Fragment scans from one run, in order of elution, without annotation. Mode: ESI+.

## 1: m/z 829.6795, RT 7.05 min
++++ 50-100%: 829.6741. +++ 20-50%: 184.0731 771.6253.

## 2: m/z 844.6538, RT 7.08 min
++++ 50-100%: 786.5965. ++ 5-20%: 184.0741 844.6473.

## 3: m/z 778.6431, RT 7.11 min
++++ 50-100%: 720.5867. ++ 5-20%: 184.0727 637.5535.

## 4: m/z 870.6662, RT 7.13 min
++++ 50-100%: 812.6091. ++ 5-20%: 184.0733 870.6623.

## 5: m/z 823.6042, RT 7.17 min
++++ 50-100%: 184.0730 812.6110. ++ 5-20%: 185.0760 651.5314 775.5235 813.6212. + 0-5%: 764.5267 765.6140 820.9953.

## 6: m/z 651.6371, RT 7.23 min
++++ 50-100%: 534.5209. +++ 20-50%: 264.2701 552.5319. ++ 5-20%: 516.5152 651.6309. + 0-5%: 282.2828.

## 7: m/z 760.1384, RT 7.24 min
++++ 50-100%: 184.0740. ++ 5-20%: 185.0770.

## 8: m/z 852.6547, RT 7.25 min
++++ 50-100%: 794.6053. +++ 20-50%: 852.6514. ++ 5-20%: 184.0733.

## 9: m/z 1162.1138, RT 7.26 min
++++ 50-100%: 610.5848. ++ 5-20%: 59.0631 762.5796 762.6118 763.6157 781.6014 781.6287 782.6219. + 0-5%: 534.5213 534.5505.

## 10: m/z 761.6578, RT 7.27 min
++++ 50-100%: 184.0743. +++ 20-50%: 185.0772. ++ 5-20%: 186.0787 743.6305.

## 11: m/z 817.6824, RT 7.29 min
++++ 50-100%: 759.6340. +++ 20-50%: 184.0732. ++ 5-20%: 759.5566.

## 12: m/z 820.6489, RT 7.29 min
++++ 50-100%: 762.5977. ++ 5-20%: 184.0741.

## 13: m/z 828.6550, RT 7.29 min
++++ 50-100%: 770.6014. ++ 5-20%: 184.0735.

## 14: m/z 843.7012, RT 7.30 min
++++ 50-100%: 785.6489. +++ 20-50%: 184.0736. ++ 5-20%: 843.6964.

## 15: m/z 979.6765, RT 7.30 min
++++ 50-100%: 785.6482. ++ 5-20%: 184.0739 979.6801.

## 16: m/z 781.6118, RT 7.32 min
++++ 50-100%: 781.6108. ++ 5-20%: 598.5491 640.5749 722.5420. + 0-5%: 184.0721 579.5275 774.5369.

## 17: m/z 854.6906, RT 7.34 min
++++ 50-100%: 796.6179. ++ 5-20%: 184.0738.

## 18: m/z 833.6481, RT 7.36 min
++++ 50-100%: 833.6456. +++ 20-50%: 774.5728. ++ 5-20%: 650.5801. + 0-5%: 775.6236.

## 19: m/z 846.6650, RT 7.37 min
++++ 50-100%: 788.6100. ++ 5-20%: 184.0731 846.6596.

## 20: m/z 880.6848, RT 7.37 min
++++ 50-100%: 822.6324. ++ 5-20%: 184.0727 880.6915.

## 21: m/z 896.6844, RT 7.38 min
++++ 50-100%: 838.6267. +++ 20-50%: 896.6721. ++ 5-20%: 184.0725.

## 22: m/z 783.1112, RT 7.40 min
++++ 50-100%: 184.0733. ++ 5-20%: 185.0744 724.5546 765.6487.

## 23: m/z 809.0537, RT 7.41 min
++++ 50-100%: 184.0732 625.5685 749.5623. ++ 5-20%: 624.5616 626.5798 748.5382 748.5742 750.5637 784.5639 788.6091.

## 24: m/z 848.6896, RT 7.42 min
++++ 50-100%: 184.0735 790.6189. ++ 5-20%: 789.6091.

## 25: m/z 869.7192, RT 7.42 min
++++ 50-100%: 811.6625. ++ 5-20%: 184.0735 869.7144.

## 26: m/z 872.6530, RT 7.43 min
++++ 50-100%: 814.6284. +++ 20-50%: 872.6623. ++ 5-20%: 184.0732.

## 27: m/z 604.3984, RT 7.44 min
++++ 50-100%: 271.2031 279.1204. +++ 20-50%: 223.0511 241.0707 335.1853 369.3532 549.2350. ++ 5-20%: 250.2502 335.1646 586.5434.

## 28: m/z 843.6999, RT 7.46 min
++++ 50-100%: 785.6500. +++ 20-50%: 184.0740. ++ 5-20%: 785.5709.

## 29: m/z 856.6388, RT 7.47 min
++++ 50-100%: 798.6313 856.6383. ++ 5-20%: 184.0740. + 0-5%: 796.6365.

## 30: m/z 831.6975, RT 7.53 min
++++ 50-100%: 773.6479 831.6904. +++ 20-50%: 184.0736.

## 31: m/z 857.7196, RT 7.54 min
++++ 50-100%: 799.6597. ++ 5-20%: 184.0738.

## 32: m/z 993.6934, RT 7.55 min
++++ 50-100%: 799.6636. +++ 20-50%: 993.6891. ++ 5-20%: 184.0735.

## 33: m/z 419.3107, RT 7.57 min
++++ 50-100%: 419.3109. ++ 5-20%: 71.0876 149.0257 162.9464 250.2484 314.9886 410.3080. + 0-5%: 184.0694 195.0361 384.3110.

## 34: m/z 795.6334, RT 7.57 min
++++ 50-100%: 795.6290. +++ 20-50%: 736.5575. ++ 5-20%: 612.5649.

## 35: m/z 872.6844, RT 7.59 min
++++ 50-100%: 814.6287. ++ 5-20%: 184.0730.

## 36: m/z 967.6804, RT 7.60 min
++++ 50-100%: 773.6451. +++ 20-50%: 967.6793. ++ 5-20%: 184.0730.

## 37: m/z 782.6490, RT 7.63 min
++++ 50-100%: 184.0738 764.6379. +++ 20-50%: 262.2528 602.5864 723.5049. ++ 5-20%: 577.5158 584.5785 599.5031 641.5772.

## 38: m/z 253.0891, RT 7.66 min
++++ 50-100%: 116.9685 195.0363. +++ 20-50%: 59.0630. ++ 5-20%: 134.9783 253.0883.

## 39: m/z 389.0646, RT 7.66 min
++++ 50-100%: 195.0363. +++ 20-50%: 116.9684 371.0548. ++ 5-20%: 389.0637.

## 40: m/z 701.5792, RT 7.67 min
++++ 50-100%: 701.5714. +++ 20-50%: 59.0627. ++ 5-20%: 184.0738 496.4464 579.5159. + 0-5%: 309.2787 429.3746 581.5494 603.5190.

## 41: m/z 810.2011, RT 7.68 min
++++ 50-100%: 616.1724 810.2003. +++ 20-50%: 184.0728 751.5718. ++ 5-20%: 626.5815 627.5839 750.5762 799.6691. + 0-5%: 616.5009.

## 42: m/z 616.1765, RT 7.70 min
++++ 50-100%: 616.1717. ++ 5-20%: 557.1561. + 0-5%: 369.3504 498.1447 555.9680 614.1932.

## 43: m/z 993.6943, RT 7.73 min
++++ 50-100%: 799.6617. +++ 20-50%: 933.6277. ++ 5-20%: 184.0724.

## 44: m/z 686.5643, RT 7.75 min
++++ 50-100%: 339.2875 669.5352 686.5658. +++ 20-50%: 387.2929 651.5290. ++ 5-20%: 81.0878 295.2424 313.2538 337.2762 651.5622.

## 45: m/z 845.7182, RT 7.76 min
++++ 50-100%: 787.6619. +++ 20-50%: 184.0737. ++ 5-20%: 845.7131.

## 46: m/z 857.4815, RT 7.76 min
++++ 50-100%: 799.6567. +++ 20-50%: 857.4733. ++ 5-20%: 184.0748 195.0356.

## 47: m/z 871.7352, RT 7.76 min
++++ 50-100%: 813.6777. ++ 5-20%: 184.0740 871.7307.

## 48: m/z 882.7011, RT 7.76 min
++++ 50-100%: 824.6454. ++ 5-20%: 184.0730 882.7018. + 0-5%: 830.6337.

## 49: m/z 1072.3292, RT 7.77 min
++++ 50-100%: 355.0620 371.0961 1072.3317. +++ 20-50%: 341.0160 355.0873 371.1161 429.0858 445.1153 519.1426 1037.2737.

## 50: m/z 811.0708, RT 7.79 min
++++ 50-100%: 627.5862 751.5761. +++ 20-50%: 184.0730 750.5739. ++ 5-20%: 616.1652 617.1760 626.5804 628.5809 752.5775 787.6659.

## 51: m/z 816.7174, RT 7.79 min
++++ 50-100%: 184.0737. +++ 20-50%: 185.0769 186.0784 758.5656. ++ 5-20%: 798.6812.

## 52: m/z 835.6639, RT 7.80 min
++++ 50-100%: 835.6595. +++ 20-50%: 776.5887. ++ 5-20%: 652.5972. + 0-5%: 832.9897.

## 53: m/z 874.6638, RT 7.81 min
++++ 50-100%: 874.6622. +++ 20-50%: 816.6627. ++ 5-20%: 184.0739. + 0-5%: 815.6860.

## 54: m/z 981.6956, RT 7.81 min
++++ 50-100%: 787.6640. +++ 20-50%: 981.6907. ++ 5-20%: 184.0740.

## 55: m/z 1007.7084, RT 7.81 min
++++ 50-100%: 813.6800. +++ 20-50%: 1007.7077. ++ 5-20%: 184.0739.

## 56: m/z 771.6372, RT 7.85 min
++++ 50-100%: 630.6149 771.6273. +++ 20-50%: 612.6045. ++ 5-20%: 264.2683 753.6221. + 0-5%: 184.0728 710.5802.

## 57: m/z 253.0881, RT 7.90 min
++++ 50-100%: 116.9692 195.0369. +++ 20-50%: 59.0639. ++ 5-20%: 134.9797 253.0900.

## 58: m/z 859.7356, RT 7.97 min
++++ 50-100%: 801.6771. ++ 5-20%: 184.0731.

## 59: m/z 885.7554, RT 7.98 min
++++ 50-100%: 827.6901. ++ 5-20%: 184.0733.

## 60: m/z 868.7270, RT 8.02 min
++++ 50-100%: 184.0738 810.5959. ++ 5-20%: 808.7007. + 0-5%: 185.0771.

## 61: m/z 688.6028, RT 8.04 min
++++ 50-100%: 339.2842 653.5573 671.5607. +++ 20-50%: 315.2692 389.3054 688.6025. ++ 5-20%: 297.2621 327.2839 573.4678 653.5958.

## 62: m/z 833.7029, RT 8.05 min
++++ 50-100%: 833.6981. ++ 5-20%: 184.0731. + 0-5%: 650.5822 774.5660.

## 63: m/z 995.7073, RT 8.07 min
++++ 50-100%: 801.6819. +++ 20-50%: 995.7090. ++ 5-20%: 184.0739.

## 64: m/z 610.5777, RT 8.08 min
++++ 50-100%: 575.4942 610.5743. +++ 20-50%: 339.2872 355.0729 369.3486 370.3521 593.4728. ++ 5-20%: 59.0623 236.2380 313.2818.

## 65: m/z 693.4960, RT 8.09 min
++++ 50-100%: 693.4904. +++ 20-50%: 321.2074 633.4684. ++ 5-20%: 295.1900 377.2325 576.5694 594.5787. + 0-5%: 236.2347 339.2228 633.1518.

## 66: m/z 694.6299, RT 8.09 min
++++ 50-100%: 579.5305. +++ 20-50%: 694.6314. ++ 5-20%: 100.1129. + 0-5%: 634.4749.

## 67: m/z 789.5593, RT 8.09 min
++++ 50-100%: 195.0358. +++ 20-50%: 184.0726. ++ 5-20%: 116.9675.

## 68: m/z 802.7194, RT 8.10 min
++++ 50-100%: 184.0738. +++ 20-50%: 185.0764. ++ 5-20%: 784.6703 800.1057.

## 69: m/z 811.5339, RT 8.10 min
++++ 50-100%: 617.5072 793.6718. +++ 20-50%: 184.0732 217.0169 617.1739 631.6128. ++ 5-20%: 262.2516 263.2539 613.6117.

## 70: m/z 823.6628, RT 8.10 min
++++ 50-100%: 823.6608. +++ 20-50%: 764.5901. ++ 5-20%: 640.5967.

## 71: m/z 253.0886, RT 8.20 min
++++ 50-100%: 116.9688 195.0368. +++ 20-50%: 59.0635. ++ 5-20%: 134.9788 253.0899.

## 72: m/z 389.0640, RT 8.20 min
++++ 50-100%: 195.0360. +++ 20-50%: 116.9685. ++ 5-20%: 371.0540 389.0631. + 0-5%: 134.9784.

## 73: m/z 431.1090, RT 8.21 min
++++ 50-100%: 195.0354 237.0819. ++ 5-20%: 116.9688 431.1101. + 0-5%: 134.9781.

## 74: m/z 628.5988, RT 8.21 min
++++ 50-100%: 628.5970. +++ 20-50%: 262.2528. ++ 5-20%: 264.2685 610.5875. + 0-5%: 250.2505 280.2624 282.2771 593.5470 610.6163 611.4511.

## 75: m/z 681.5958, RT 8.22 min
++++ 50-100%: 664.4509. +++ 20-50%: 608.3931. ++ 5-20%: 495.2667 496.2723 552.3333 621.0259. + 0-5%: 607.3801.

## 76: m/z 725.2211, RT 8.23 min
++++ 50-100%: 621.0356. +++ 20-50%: 427.0086 603.0228 665.0062 725.2317. ++ 5-20%: 59.0644 357.2037 555.0614 643.5244 664.9847.

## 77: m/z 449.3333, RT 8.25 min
++++ 50-100%: 59.0635 419.3304 449.3330. +++ 20-50%: 195.0392 196.0393 410.3362 419.3568 419.8360 428.3412 428.8386.

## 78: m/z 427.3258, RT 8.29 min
++++ 50-100%: 427.3259. +++ 20-50%: 418.3214. ++ 5-20%: 162.9458 222.0188 264.2635. + 0-5%: 118.9243 184.0788 232.9846 295.2015 344.9823.

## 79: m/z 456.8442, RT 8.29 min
++++ 50-100%: 396.9910 427.3273. +++ 20-50%: 314.9853 418.3273 427.8322. ++ 5-20%: 162.9453 264.2669 426.8296 436.3264 456.8433.

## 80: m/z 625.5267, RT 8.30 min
++++ 50-100%: 625.5202. +++ 20-50%: 59.0634 195.0377 237.0829 550.6152 550.6417. ++ 5-20%: 207.0296 237.1013 281.0569 607.6422.

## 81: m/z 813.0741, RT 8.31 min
++++ 50-100%: 184.0737. +++ 20-50%: 794.6956. ++ 5-20%: 264.2672 619.1738 632.6230 787.6821 795.6732 809.6510. + 0-5%: 788.6706 810.6602.

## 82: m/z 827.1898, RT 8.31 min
++++ 50-100%: 815.6895 816.6973. +++ 20-50%: 184.0728 778.6046 827.1838. ++ 5-20%: 654.6129 655.6145 779.6047.

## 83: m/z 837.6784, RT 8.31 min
++++ 50-100%: 837.6746. +++ 20-50%: 778.6036. ++ 5-20%: 654.6122. + 0-5%: 834.9965.

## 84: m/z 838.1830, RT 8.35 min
++++ 50-100%: 654.6108 778.6049 779.6072. +++ 20-50%: 655.6169. ++ 5-20%: 838.1821.

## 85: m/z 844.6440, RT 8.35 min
++++ 50-100%: 786.5919. +++ 20-50%: 184.0733. ++ 5-20%: 654.6216 655.6175 664.6578 682.6661 837.6863. + 0-5%: 779.6161.

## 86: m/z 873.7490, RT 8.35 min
++++ 50-100%: 815.6959. +++ 20-50%: 873.7362. ++ 5-20%: 184.0736.

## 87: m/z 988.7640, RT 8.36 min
++++ 50-100%: 282.2784 308.2962 970.7471. +++ 20-50%: 609.5176 646.6413 646.6720 794.5747 837.6583 907.5394 930.7211.

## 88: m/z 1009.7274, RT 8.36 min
++++ 50-100%: 815.6960. +++ 20-50%: 1009.7267. ++ 5-20%: 184.0737.

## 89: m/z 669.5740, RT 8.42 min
++++ 50-100%: 669.5721. ++ 5-20%: 59.0635 651.6400. + 0-5%: 184.0787 195.0359 369.3535 370.3485 633.6105 636.0298 651.3810.

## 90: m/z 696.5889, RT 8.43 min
++++ 50-100%: 369.3496 581.5398 696.5837. ++ 5-20%: 399.3236 511.2456 567.3071 579.5298 623.3618 661.5516 679.4307.

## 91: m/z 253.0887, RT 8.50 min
++++ 50-100%: 116.9686 195.0364. +++ 20-50%: 59.0633. ++ 5-20%: 134.9780 253.0889. + 0-5%: 88.9364.

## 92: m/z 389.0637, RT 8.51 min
++++ 50-100%: 195.0359. +++ 20-50%: 116.9680. ++ 5-20%: 371.0541 389.0653. + 0-5%: 134.9786.

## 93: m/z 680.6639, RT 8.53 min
++++ 50-100%: 680.6620. ++ 5-20%: 59.0632 604.6002 607.3895 663.4464. + 0-5%: 264.2712 369.3436 495.2640 551.3271 670.6137.

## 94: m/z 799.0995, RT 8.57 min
++++ 50-100%: 217.0178 411.0467. +++ 20-50%: 605.0665. ++ 5-20%: 587.0654 799.0999.

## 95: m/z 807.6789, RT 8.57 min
++++ 50-100%: 747.6062 807.6748. +++ 20-50%: 184.0733. ++ 5-20%: 59.0625 385.2715 430.3326 431.3427 645.5580 748.4819 748.5827.

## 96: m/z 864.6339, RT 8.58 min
++++ 50-100%: 670.6081. +++ 20-50%: 864.6455.

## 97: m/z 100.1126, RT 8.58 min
++++ 50-100%: 55.0575 83.0875 100.1142.

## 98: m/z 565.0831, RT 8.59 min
++++ 50-100%: 371.0533. +++ 20-50%: 195.0351. ++ 5-20%: 310.9964 329.0063 565.0811. + 0-5%: 353.0413.

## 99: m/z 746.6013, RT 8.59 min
++++ 50-100%: 746.5956. +++ 20-50%: 369.3495. ++ 5-20%: 184.0731 430.3306 432.3514. + 0-5%: 325.2296 343.2361 605.5645 686.5070 711.5637.

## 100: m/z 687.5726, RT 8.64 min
++++ 50-100%: 687.5809. +++ 20-50%: 369.3492. + 0-5%: 147.1225 161.1354 319.2175 319.2278 319.2491 627.4013 669.5603 670.5648.

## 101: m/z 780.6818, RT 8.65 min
++++ 50-100%: 780.6718. ++ 5-20%: 100.1136 597.4760 721.4613. + 0-5%: 184.0724 575.5039 721.4888 744.4554 745.6159 763.6268.

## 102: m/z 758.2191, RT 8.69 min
++++ 50-100%: 758.2189. ++ 5-20%: 184.0735 281.0507 341.0164 355.0696 415.0349 429.0871 503.1038. + 0-5%: 221.0843 299.0607.

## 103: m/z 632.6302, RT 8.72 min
++++ 50-100%: 632.6273. ++ 5-20%: 266.2829 614.6189. + 0-5%: 263.2603 268.3063 284.2975 286.3163 349.3521 366.3796.

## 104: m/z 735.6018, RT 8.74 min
++++ 50-100%: 618.6125. +++ 20-50%: 264.2683 636.6262 735.5944. ++ 5-20%: 600.6073. + 0-5%: 418.3409 419.3319.

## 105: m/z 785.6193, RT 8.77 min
++++ 50-100%: 184.0733 703.5614. ++ 5-20%: 59.0648 185.0751 681.5881 681.6272. + 0-5%: 361.2641 727.5729 768.5535 768.6556.

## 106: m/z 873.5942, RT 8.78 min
++++ 50-100%: 195.0348 873.5898. ++ 5-20%: 237.0847. + 0-5%: 116.9687.

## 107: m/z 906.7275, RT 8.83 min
++++ 50-100%: 906.7363. ++ 5-20%: 184.0734 577.5186 589.4789 615.4960 747.6031 871.7327. + 0-5%: 277.2157 491.3722 853.7211.

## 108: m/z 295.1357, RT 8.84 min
++++ 50-100%: 116.9679 195.0359 237.0841. ++ 5-20%: 134.9787. + 0-5%: 196.0376.

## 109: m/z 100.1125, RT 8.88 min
++++ 50-100%: 55.0577 83.0874 100.1150. + 0-5%: 53.0428.

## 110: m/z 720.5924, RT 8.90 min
++++ 50-100%: 369.3492. ++ 5-20%: 335.2233 579.5325 703.5665.

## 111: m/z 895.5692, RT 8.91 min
++++ 50-100%: 701.5467 895.5785. + 0-5%: 217.0169.

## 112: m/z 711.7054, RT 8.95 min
++++ 50-100%: 711.7000. ++ 5-20%: 59.0633 264.2694 632.6295 650.6433. + 0-5%: 60.0644 293.2063 614.6388 632.6581 635.6393.

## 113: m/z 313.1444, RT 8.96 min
++++ 50-100%: 91.0562 149.0235. ++ 5-20%: 196.1287 205.0859 269.0406 284.0839 295.0758 295.0976. + 0-5%: 313.1409.

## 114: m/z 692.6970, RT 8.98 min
++++ 50-100%: 692.6953. ++ 5-20%: 59.0635 657.5727 674.6395. + 0-5%: 264.2680 339.2844 488.4173 577.5052 657.6038 674.6804.

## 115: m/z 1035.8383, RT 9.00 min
++++ 50-100%: 310.3096 1018.8146 1035.8309. +++ 20-50%: 611.5355. ++ 5-20%: 282.2778 639.5696 750.5411.

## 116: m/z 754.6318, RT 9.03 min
++++ 50-100%: 672.6265. ++ 5-20%: 694.6065 737.5509 754.6321.

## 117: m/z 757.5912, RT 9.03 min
++++ 50-100%: 672.6216. ++ 5-20%: 184.0742 695.6119. + 0-5%: 282.2792.

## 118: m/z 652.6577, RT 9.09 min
++++ 50-100%: 634.6459 652.6567. ++ 5-20%: 284.2933 368.3864. + 0-5%: 266.2831 616.6349.

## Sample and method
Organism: Homo sapiens
Study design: Plasma from patients with treatment-resistant depression undergoing electroconvulsive therapy was profiled by untargeted LC-MS. Samples were taken before the first ECT treatment and about 3 weeks later, before the tenth treatment, to look for biomarkers of treatment response.
Clinical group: treatment-resistant depression
Method: QTOF positive mode
Time: baseline before first ECT
Treatment: electroconvulsive therapy
Material: blood plasma
Project: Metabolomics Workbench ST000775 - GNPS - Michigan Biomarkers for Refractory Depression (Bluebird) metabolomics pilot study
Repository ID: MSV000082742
